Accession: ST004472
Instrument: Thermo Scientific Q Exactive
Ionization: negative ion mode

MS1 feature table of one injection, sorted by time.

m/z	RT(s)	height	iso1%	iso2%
173.056	702	2.6e5	-	-
156.064	702	2.2e5	-	-
76.970	702	1.9e5	-	-
132.900	702	9.7e4	-	-
121.014	702	8.0e4	-	-
212.834	702	7.6e4	-	-
242.051	702	7.5e4	-	-
164.035	702	7.2e4	-	-
315.141	702	6.6e4	-	-
169.087	702	6.1e4	-	-
302.155	702	5.9e4	-	-
155.046	702	5.6e4	-	-
132.045	702	5.5e4	-	-
534.151	702	5.2e4	-	-
320.028	702	5.2e4	-	-
341.109	702	5.1e4	-	-
284.267	702	5.0e4	-	-
138.987	702	4.2e4	-	-
171.066	704	2.6e5	-	-
210.999	704	1.9e5	-	-
166.983	704	1.5e5	-	-
356.171	704	1.4e5	-	-
253.032	704	1.3e5	-	-
238.067	704	1.2e5	-	-
94.925	704	1.1e5	-	-
215.032	704	1.1e5	-	-
120.016	704	1.0e5	-	-
280.077	704	7.7e4	-	-
139.043	704	7.4e4	-	-
176.027	704	6.6e4	-	-
170.082	704	6.1e4	-	-
260.007	704	5.9e4	-	-
327.181	704	5.8e4	-	-
262.028	704	5.7e4	-	-
220.971	704	5.3e4	-	-
217.835	704	5.1e4	-	-
225.051	704	5.1e4	-	-
176.983	704	4.7e4	-	-
314.053	704	4.1e4	-	-
185.081	704	4.1e4	-	-
119.947	705	2.8e5	-	-
135.894	705	1.9e5	-	-
92.928	705	1.6e5	-	-
222.015	705	1.6e5	-	-
250.981	705	1.3e5	-	-
157.098	705	1.2e5	-	-
127.076	705	1.0e5	-	-
114.056	705	9.5e4	-	-
329.152	705	5.9e4	-	-
210.015	705	5.2e4	-	-
225.015	707	2.5e5	12	-
121.944	707	8.9e4	-	-
208.934	708	4.0e5	-	-
210.931	708	1.7e5	-	-
195.905	708	7.2e4	-	-
131.084	708	4.0e4	-	-
213.015	708	4.0e4	-	-
304.039	708	3.9e4	-	-
201.049	709	8.9e4	-	-
188.905	709	6.3e4	-	-
224.056	709	6.3e4	-	-
252.978	709	6.0e4	-	-
286.912	709	4.8e4	-	-
101.981	709	4.2e4	-	-
139.999	711	8.5e4	-	-
96.009	711	5.3e4	-	-
172.957	712	4.4e5	-	-
165.019	712	3.0e5	8	-
116.934	712	2.7e5	-	-
313.931	712	7.9e4	-	-
232.979	712	6.0e4	-	-
232.924	712	4.9e4	-	-
151.948	712	4.1e4	-	-
154.947	714	2.1e5	-	-
272.883	714	4.8e4	-	-
99.006	715	2.8e5	-	-
278.000	715	2.4e5	-	-
187.097	715	1.7e5	-	-
181.009	715	1.5e5	-	-
196.994	715	1.4e5	-	-
183.004	715	9.1e4	-	-
143.991	715	8.0e4	-	-
204.970	715	8.0e4	-	-
236.953	717	1.5e5	-	-
320.047	717	6.5e4	-	-
246.981	717	6.3e4	-	-
347.140	718	1.4e5	-	-
411.135	718	4.0e4	-	-
126.859	718	3.9e4	-	-
348.139	720	3.9e5	10	-
160.089	720	1.3e5	-	-
193.910	720	5.1e4	-	-
240.155	720	4.8e4	-	-
116.972	721	1.9e5	-	-
312.988	721	1.3e5	-	-
283.141	721	8.7e4	-	-
248.973	721	6.1e4	-	-
118.969	721	6.0e4	-	-
265.002	721	4.6e4	-	-
448.151	721	4.2e4	-	-
